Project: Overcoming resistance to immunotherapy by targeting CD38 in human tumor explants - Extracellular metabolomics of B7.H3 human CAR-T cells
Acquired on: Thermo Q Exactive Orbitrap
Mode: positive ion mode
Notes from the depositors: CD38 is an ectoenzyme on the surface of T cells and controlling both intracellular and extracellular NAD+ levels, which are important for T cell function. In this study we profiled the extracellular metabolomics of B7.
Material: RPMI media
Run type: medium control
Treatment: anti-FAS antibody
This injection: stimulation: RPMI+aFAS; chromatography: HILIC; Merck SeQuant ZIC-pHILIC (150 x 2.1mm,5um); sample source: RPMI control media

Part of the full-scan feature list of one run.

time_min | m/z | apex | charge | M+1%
3.22 | 174.076 | 4.7e5 | - | -
3.22 | 261.022 | 4.4e5 | - | -
3.22 | 319.129 | 4.1e5 | - | -
3.22 | 221.111 | 3.7e5 | - | -
3.22 | 355.093 | 3.4e5 | - | -
3.22 | 140.071 | 3.3e5 | - | -
3.22 | 315.112 | 3.2e5 | - | -
3.22 | 284.113 | 3.1e5 | - | -
3.22 | 393.019 | 2.8e5 | - | -
3.22 | 355.034 | 2.8e5 | - | -
3.23 | 156.066 | 2.7e6 | 1 | 7
3.25 | 126.066 | 2.2e6 | 1 | 6
3.25 | 230.103 | 6.6e5 | - | -
3.25 | 276.144 | 5.2e5 | - | -
3.25 | 272.113 | 4.1e5 | - | -
3.27 | 270.155 | 7.8e5 | - | -
3.27 | 290.124 | 6.4e5 | - | -
3.27 | 216.087 | 5.2e5 | - | -
3.31 | 266.139 | 9.9e5 | 1 | 16
3.31 | 302.124 | 6.2e5 | - | -
3.31 | 269.100 | 3.2e5 | - | -
3.33 | 197.104 | 2.1e6 | 1 | 9
3.33 | 253.128 | 1.2e6 | - | -
3.33 | 189.066 | 1.2e6 | 1 | 8
3.33 | 290.102 | 1.1e6 | 1 | 15
3.33 | 246.134 | 9.2e5 | 1 | 11
3.33 | 244.154 | 6.6e5 | - | -
3.33 | 172.097 | 5.5e5 | - | -
3.33 | 198.076 | 5.4e5 | - | -
3.33 | 164.067 | 5.3e5 | - | -
3.33 | 187.072 | 4.3e5 | - | -
3.33 | 172.061 | 3.1e5 | - | -
3.39 | 142.050 | 5.7e5 | - | -
3.39 | 240.087 | 3.7e5 | - | -
3.39 | 212.056 | 3.3e5 | - | -
3.43 | 217.071 | 4.1e5 | - | -
3.43 | 368.139 | 3.4e5 | - | -
3.45 | 326.125 | 1.2e6 | 1 | 10
3.45 | 272.061 | 1.1e6 | - | -
3.45 | 170.045 | 3.8e5 | - | -
3.45 | 430.099 | 3.8e5 | - | -
3.47 | 325.129 | 2.9e5 | - | -
3.49 | 274.092 | 6.2e5 | - | -
3.49 | 160.133 | 5.6e5 | - | -
3.49 | 277.016 | 5.4e5 | - | -
3.49 | 233.092 | 4.8e5 | - | -
3.49 | 130.050 | 3.4e5 | - | -
3.49 | 271.064 | 2.9e5 | - | -
3.49 | 255.034 | 2.7e5 | - | -
3.51 | 97.076 | 3.1e6 | - | -
3.51 | 127.087 | 3.0e6 | - | -
3.51 | 175.098 | 2.9e6 | - | -
3.51 | 170.093 | 2.8e6 | - | -
3.51 | 155.093 | 2.8e6 | - | -
3.51 | 169.109 | 2.7e6 | - | -
3.51 | 204.123 | 2.7e6 | 1 | 10
3.51 | 152.082 | 2.6e6 | - | -
3.51 | 149.082 | 2.6e6 | - | -
3.51 | 156.077 | 2.5e6 | - | -
3.51 | 220.119 | 2.5e6 | - | -
3.51 | 202.109 | 2.4e6 | - | -
3.51 | 181.109 | 2.4e6 | - | -
3.51 | 194.104 | 2.4e6 | - | -
3.51 | 145.097 | 2.2e6 | - | -
3.51 | 150.103 | 2.2e6 | - | -
3.51 | 125.082 | 2.1e6 | - | -
3.51 | 168.113 | 2.0e6 | - | -
3.51 | 139.098 | 2.0e6 | - | -
3.51 | 165.077 | 2.0e6 | - | -
3.51 | 164.093 | 1.9e6 | - | -
3.51 | 207.124 | 1.9e6 | - | -
3.51 | 138.066 | 1.9e6 | - | -
3.51 | 232.119 | 1.8e6 | - | -
3.51 | 206.104 | 1.8e6 | - | -
3.51 | 138.103 | 1.8e6 | - | -
3.51 | 115.087 | 1.8e6 | - | -
3.51 | 205.109 | 1.8e6 | - | -
3.51 | 191.093 | 1.8e6 | - | -
3.51 | 176.093 | 1.7e6 | - | -
3.51 | 165.114 | 1.7e6 | - | -
3.51 | 126.103 | 1.7e6 | - | -
3.51 | 128.082 | 1.7e6 | - | -
3.51 | 177.114 | 1.7e6 | - | -
3.51 | 148.087 | 1.7e6 | - | -
3.51 | 209.102 | 1.7e6 | - | -
3.51 | 178.109 | 1.7e6 | - | -
3.51 | 144.113 | 1.7e6 | - | -
3.51 | 117.066 | 1.6e6 | - | -
3.51 | 141.077 | 1.6e6 | - | -
3.51 | 188.092 | 1.6e6 | - | -
3.51 | 184.108 | 1.6e6 | - | -
3.51 | 164.082 | 1.5e6 | - | -
3.51 | 111.092 | 1.5e6 | - | -
3.51 | 161.082 | 1.5e6 | - | -
3.51 | 234.134 | 1.4e6 | - | -
3.51 | 182.093 | 1.3e6 | - | -
3.51 | 218.104 | 1.3e6 | - | -
3.51 | 178.098 | 1.3e6 | - | -
3.51 | 111.055 | 1.3e6 | - | -
3.51 | 139.087 | 1.2e6 | - | -
3.51 | 216.124 | 1.2e6 | - | -
3.51 | 245.114 | 1.2e6 | - | -
3.51 | 189.114 | 1.2e6 | - | -
3.51 | 102.066 | 1.1e6 | - | -
3.51 | 142.098 | 1.1e6 | - | -
3.51 | 195.124 | 1.1e6 | - | -
3.51 | 153.077 | 1.1e6 | - | -
3.51 | 131.082 | 1.1e6 | - | -
3.51 | 244.119 | 1.0e6 | - | -
3.51 | 230.103 | 1.0e6 | - | -
3.51 | 195.088 | 9.6e5 | - | -
3.51 | 85.076 | 9.6e5 | - | -
3.51 | 99.055 | 9.5e5 | - | -
3.51 | 134.072 | 9.3e5 | - | -
3.51 | 109.076 | 9.3e5 | - | -
3.51 | 180.088 | 9.1e5 | - | -
3.51 | 120.056 | 9.0e5 | - | -
3.51 | 173.082 | 8.9e5 | - | -
3.51 | 214.108 | 8.9e5 | - | -
3.51 | 129.102 | 8.8e5 | - | -
3.51 | 180.113 | 8.8e5 | - | -
3.51 | 152.093 | 8.8e5 | - | -
3.51 | 243.098 | 8.6e5 | - | -
3.51 | 168.077 | 8.6e5 | - | -
3.51 | 206.093 | 8.5e5 | - | -
3.51 | 149.071 | 8.4e5 | - | -
3.51 | 196.108 | 8.4e5 | - | -
3.51 | 130.098 | 8.2e5 | - | -
3.51 | 150.066 | 7.8e5 | - | -
3.51 | 204.087 | 7.7e5 | - | -
3.51 | 229.119 | 7.6e5 | - | -
3.51 | 194.081 | 7.5e5 | - | -
3.51 | 248.114 | 7.3e5 | - | -
3.51 | 212.103 | 7.0e5 | - | -
3.51 | 515.170 | 6.8e5 | - | -
3.51 | 153.066 | 6.8e5 | - | -
3.51 | 162.103 | 6.7e5 | - | -
3.51 | 156.113 | 6.5e5 | - | -
3.51 | 177.077 | 6.3e5 | - | -
3.51 | 228.124 | 6.2e5 | - | -
3.51 | 152.048 | 6.1e5 | - | -
3.51 | 157.097 | 6.1e5 | - | -
3.51 | 230.139 | 5.9e5 | - | -
3.51 | 260.113 | 5.8e5 | - | -
3.51 | 89.071 | 5.7e5 | - | -
3.51 | 121.076 | 5.4e5 | - | -
3.51 | 200.103 | 5.1e5 | - | -
3.51 | 200.093 | 5.1e5 | - | -
3.51 | 199.119 | 4.9e5 | - | -
3.51 | 153.102 | 4.7e5 | - | -
3.51 | 184.097 | 4.5e5 | - | -
3.51 | 231.124 | 4.5e5 | - | -
3.51 | 210.135 | 4.4e5 | - | -
3.51 | 208.108 | 4.3e5 | - | -
3.51 | 210.088 | 4.3e5 | - | -
3.51 | 87.055 | 4.2e5 | - | -
3.51 | 141.102 | 4.1e5 | - | -
3.51 | 187.108 | 4.1e5 | - | -
3.51 | 245.150 | 4.0e5 | - | -
3.51 | 186.088 | 3.8e5 | - | -
3.51 | 183.077 | 3.7e5 | - | -
3.51 | 171.077 | 3.6e5 | - | -
3.51 | 190.098 | 3.5e5 | - | -
3.51 | 218.139 | 3.4e5 | - | -
3.51 | 139.062 | 3.3e5 | - | -
3.51 | 275.110 | 3.2e5 | - | -
3.51 | 198.088 | 3.0e5 | - | -
3.51 | 226.119 | 3.0e5 | - | -
3.51 | 146.060 | 2.9e5 | - | -
3.51 | 130.061 | 2.9e5 | - | -
3.51 | 233.151 | 2.9e5 | - | -
3.51 | 272.150 | 2.8e5 | - | -
3.53 | 167.082 | 1.2e6 | - | -
3.53 | 154.061 | 8.7e5 | - | -
3.53 | 286.104 | 5.5e5 | - | -
3.53 | 142.086 | 5.5e5 | - | -
3.53 | 201.087 | 4.4e5 | - | -
3.53 | 207.074 | 4.3e5 | - | -
3.55 | 289.103 | 1.9e6 | - | -
3.57 | 186.076 | 2.6e6 | 1 | 11
3.57 | 222.097 | 2.6e6 | 1 | 10
3.57 | 137.046 | 5.5e5 | - | -
3.58 | 120.045 | 8.5e5 | - | -
3.58 | 169.061 | 3.4e5 | - | -
3.58 | 338.342 | 3.2e5 | - | -
3.58 | 100.039 | 3.0e5 | - | -
3.58 | 268.118 | 2.9e5 | - | -
3.60 | 184.133 | 4.5e5 | - | -
3.60 | 328.120 | 3.8e5 | - | -
3.64 | 145.072 | 2.6e6 | - | -
3.64 | 187.060 | 2.3e6 | 1 | 10
3.64 | 126.055 | 9.1e5 | - | -
3.64 | 195.077 | 7.4e5 | - | -
3.64 | 169.050 | 7.0e5 | - | -
3.64 | 170.068 | 6.7e5 | - | -
3.64 | 245.066 | 6.3e5 | - | -
3.64 | 215.066 | 5.2e5 | - | -
3.64 | 399.128 | 4.4e5 | - | -
3.64 | 130.065 | 3.2e5 | - | -
3.64 | 233.077 | 3.2e5 | - | -
3.64 | 103.050 | 3.2e5 | - | -
3.66 | 384.129 | 3.0e6 | 1 | 18
3.66 | 150.076 | 2.8e6 | - | -
3.66 | 116.046 | 1.1e6 | - | -
3.66 | 182.045 | 1.1e6 | - | -
3.66 | 86.060 | 9.9e5 | - | -
3.66 | 378.149 | 7.4e5 | - | -
3.66 | 214.071 | 5.7e5 | - | -
3.66 | 138.019 | 5.7e5 | - | -
3.66 | 112.112 | 5.5e5 | - | -
3.66 | 114.074 | 5.4e5 | - | -
3.66 | 199.048 | 3.5e5 | - | -
3.66 | 280.102 | 2.7e5 | - | -
3.66 | 275.057 | 2.6e5 | - | -
3.68 | 170.142 | 9.3e5 | - | -
3.68 | 283.104 | 8.8e5 | - | -
3.68 | 305.086 | 2.7e5 | - | -
3.70 | 137.082 | 1.3e6 | - | -
3.70 | 215.103 | 1.0e6 | - | -
3.70 | 73.040 | 5.6e5 | - | -
3.70 | 352.032 | 3.3e5 | - | -
3.70 | 229.155 | 2.6e5 | - | -
3.72 | 151.062 | 3.1e6 | 1 | 16
3.72 | 171.078 | 2.1e6 | - | -
3.72 | 118.123 | 1.2e6 | - | -
3.72 | 273.059 | 1.2e6 | - | -
3.72 | 144.102 | 7.8e5 | - | -
3.72 | 122.043 | 5.6e5 | - | -
3.72 | 193.097 | 5.0e5 | - | -
3.72 | 151.116 | 4.8e5 | - | -
3.72 | 312.130 | 3.0e5 | - | -
3.72 | 154.078 | 2.8e5 | - | -
3.72 | 276.052 | 2.6e5 | - | -
3.74 | 346.145 | 2.3e6 | - | -
3.74 | 195.082 | 1.4e6 | - | -
3.74 | 214.088 | 8.5e5 | - | -
3.74 | 118.065 | 7.9e5 | - | -
3.74 | 215.054 | 4.8e5 | - | -
3.74 | 115.039 | 4.7e5 | - | -
3.74 | 106.065 | 4.6e5 | - | -
3.74 | 376.143 | 4.0e5 | - | -
3.76 | 143.082 | 1.5e6 | - | -
3.76 | 170.107 | 4.5e5 | - | -
3.76 | 242.284 | 4.2e5 | - | -
3.78 | 170.024 | 7.3e5 | - | -
3.78 | 248.059 | 3.3e5 | - | -
3.80 | 307.097 | 1.4e6 | 1 | 14
3.80 | 162.055 | 1.1e6 | 1 | 15
3.80 | 247.144 | 4.1e5 | - | -
3.80 | 173.089 | 3.5e5 | - | -
3.80 | 144.139 | 3.4e5 | - | -
3.82 | 131.034 | 2.7e6 | 1 | 8
3.82 | 85.076 | 1.4e6 | - | -
3.82 | 150.055 | 1.2e6 | - | -
3.82 | 286.071 | 5.4e5 | - | -
3.82 | 235.008 | 3.1e5 | - | -
3.82 | 170.104 | 2.6e5 | - | -
3.82 | 184.206 | 2.6e5 | - | -
3.84 | 168.066 | 2.1e6 | 1 | 13
3.84 | 75.055 | 5.9e5 | - | -
3.84 | 218.046 | 5.3e5 | - | -
3.84 | 238.108 | 3.6e5 | - | -
3.84 | 113.023 | 3.4e5 | - | -
3.86 | 124.040 | 2.0e6 | - | -
3.88 | 231.084 | 2.7e5 | - | -
3.91 | 116.071 | 1.3e6 | - | -
3.93 | 96.045 | 6.6e5 | - | -
3.93 | 213.087 | 5.3e5 | - | -
3.93 | 220.082 | 5.1e5 | - | -
3.93 | 344.067 | 3.0e5 | - | -
3.93 | 258.080 | 2.8e5 | - | -
3.95 | 197.064 | 6.6e5 | - | -
3.95 | 154.061 | 6.3e5 | - | -
3.95 | 151.080 | 3.2e5 | - | -
3.97 | 156.066 | 1.2e6 | - | -
3.97 | 138.055 | 4.4e5 | - | -
3.99 | 175.083 | 8.5e5 | - | -
3.99 | 202.071 | 3.1e5 | - | -
3.99 | 222.080 | 2.7e5 | - | -
3.99 | 103.050 | 2.7e5 | - | -
4.01 | 197.129 | 1.8e6 | 1 | 14
4.01 | 343.064 | 1.5e6 | - | -
4.01 | 410.138 | 5.5e5 | - | -
4.01 | 319.114 | 3.6e5 | - | -
4.03 | 257.077 | 1.7e6 | - | -
4.03 | 357.088 | 6.3e5 | - | -
4.03 | 291.116 | 4.8e5 | - | -
4.03 | 158.191 | 3.3e5 | - | -
4.03 | 186.113 | 3.1e5 | - | -
4.03 | 251.114 | 3.0e5 | - | -
4.03 | 276.196 | 2.6e5 | - | -
4.05 | 335.123 | 5.6e5 | - | -
4.07 | 257.113 | 3.2e6 | 1 | 9
4.07 | 190.108 | 2.9e6 | - | -
4.07 | 74.060 | 1.3e6 | - | -
4.07 | 158.081 | 9.7e5 | - | -
4.07 | 335.085 | 9.6e5 | - | -
4.07 | 140.071 | 4.8e5 | - | -
4.07 | 140.107 | 4.0e5 | - | -
4.07 | 206.081 | 3.8e5 | - | -
4.07 | 335.133 | 3.6e5 | - | -
4.09 | 194.081 | 8.8e5 | - | -
4.11 | 190.071 | 2.9e5 | - | -
4.13 | 381.155 | 1.2e6 | - | -
4.13 | 232.082 | 8.7e5 | - | -
4.13 | 274.090 | 5.5e5 | - | -
4.13 | 355.051 | 4.3e5 | - | -
4.13 | 356.081 | 3.0e5 | - | -
4.13 | 190.050 | 2.9e5 | - | -
4.13 | 153.058 | 2.7e5 | - | -
4.13 | 491.179 | 2.6e5 | - | -
4.15 | 157.097 | 7.9e5 | - | -
4.15 | 264.144 | 4.8e5 | - | -
4.17 | 260.077 | 3.4e5 | - | -
4.17 | 161.056 | 2.9e5 | - | -
4.19 | 490.176 | 1.1e6 | - | -
4.19 | 217.104 | 8.5e5 | - | -
4.19 | 257.128 | 7.5e5 | - | -
4.19 | 100.076 | 7.4e5 | - | -
4.19 | 254.113 | 3.1e5 | - | -
4.21 | 481.212 | 2.1e6 | - | -
4.21 | 258.109 | 1.7e6 | 1 | 13
4.21 | 224.013 | 7.7e5 | - | -
4.21 | 154.050 | 5.4e5 | - | -
4.21 | 240.142 | 3.9e5 | - | -
4.21 | 162.113 | 3.1e5 | - | -
4.21 | 191.111 | 3.0e5 | - | -
4.22 | 147.088 | 7.4e5 | - | -
4.24 | 125.082 | 1.3e6 | - | -
4.24 | 137.082 | 1.2e6 | - | -
4.24 | 151.098 | 1.0e6 | - | -
4.24 | 160.097 | 5.2e5 | - | -
4.24 | 169.070 | 3.7e5 | - | -
4.26 | 227.103 | 1.0e6 | - | -
4.26 | 214.091 | 8.2e5 | - | -
4.26 | 271.113 | 6.2e5 | - | -
4.26 | 134.118 | 5.7e5 | - | -
4.26 | 302.071 | 4.4e5 | - | -
4.26 | 162.076 | 3.7e5 | - | -
4.26 | 182.082 | 3.1e5 | - | -
4.26 | 382.158 | 3.0e5 | - | -
4.26 | 456.181 | 2.7e5 | - | -
4.26 | 87.055 | 2.7e5 | - | -
4.26 | 145.072 | 2.7e5 | - | -
4.28 | 181.090 | 7.1e5 | - | -
4.28 | 482.215 | 5.8e5 | - | -
4.28 | 484.211 | 2.9e5 | - | -
4.30 | 158.118 | 1.0e6 | - | -
4.30 | 114.055 | 6.8e5 | - | -
4.30 | 288.123 | 3.0e5 | - | -
4.32 | 271.093 | 4.3e5 | - | -
4.32 | 174.113 | 3.9e5 | - | -
4.32 | 353.152 | 3.2e5 | - | -
4.32 | 305.125 | 3.2e5 | - | -
4.34 | 136.062 | 1.4e6 | - | -
4.34 | 228.087 | 1.1e6 | - | -
4.34 | 130.050 | 6.5e5 | - | -
4.34 | 243.050 | 3.5e5 | - | -
4.34 | 295.158 | 3.4e5 | - | -
4.34 | 729.208 | 2.9e5 | - | -
4.36 | 312.105 | 1.5e6 | - | -
4.36 | 222.087 | 1.3e6 | - | -
4.36 | 353.135 | 1.2e6 | 1 | 17
4.36 | 440.149 | 1.0e6 | 1 | 28
4.36 | 204.087 | 7.0e5 | - | -
4.36 | 393.069 | 4.7e5 | - | -
4.36 | 243.103 | 3.8e5 | - | -
4.36 | 394.097 | 3.8e5 | - | -
4.36 | 290.140 | 3.6e5 | - | -
4.36 | 400.245 | 3.5e5 | - | -
4.36 | 290.087 | 2.9e5 | - | -
4.38 | 115.087 | 2.6e6 | - | -
4.38 | 151.098 | 2.6e6 | - | -
4.38 | 202.108 | 2.5e6 | 1 | 10
4.38 | 98.071 | 2.4e6 | - | -
4.38 | 136.087 | 2.4e6 | - | -
4.38 | 122.071 | 2.3e6 | - | -
4.38 | 179.093 | 2.2e6 | - | -
4.38 | 110.071 | 2.1e6 | - | -
4.38 | 154.098 | 2.0e6 | - | -
4.38 | 163.098 | 1.9e6 | - | -
4.38 | 167.093 | 1.6e6 | - | -
4.38 | 123.067 | 1.5e6 | - | -
4.38 | 193.109 | 1.4e6 | - | -
4.38 | 175.098 | 1.3e6 | - | -
4.38 | 152.082 | 1.3e6 | - | -
4.38 | 149.082 | 1.3e6 | - | -
4.38 | 170.093 | 1.3e6 | - | -
4.38 | 181.109 | 1.3e6 | - | -
4.38 | 232.154 | 1.2e6 | - | -
4.38 | 217.120 | 1.2e6 | - | -
4.38 | 101.071 | 1.1e6 | - | -
4.38 | 139.098 | 1.1e6 | - | -
4.38 | 208.119 | 1.1e6 | - | -
4.38 | 194.104 | 1.1e6 | - | -
4.38 | 169.109 | 1.0e6 | - | -
4.38 | 97.076 | 9.3e5 | - | -
4.38 | 206.104 | 9.1e5 | - | -
4.38 | 232.119 | 9.0e5 | - | -
4.38 | 164.093 | 9.0e5 | - | -
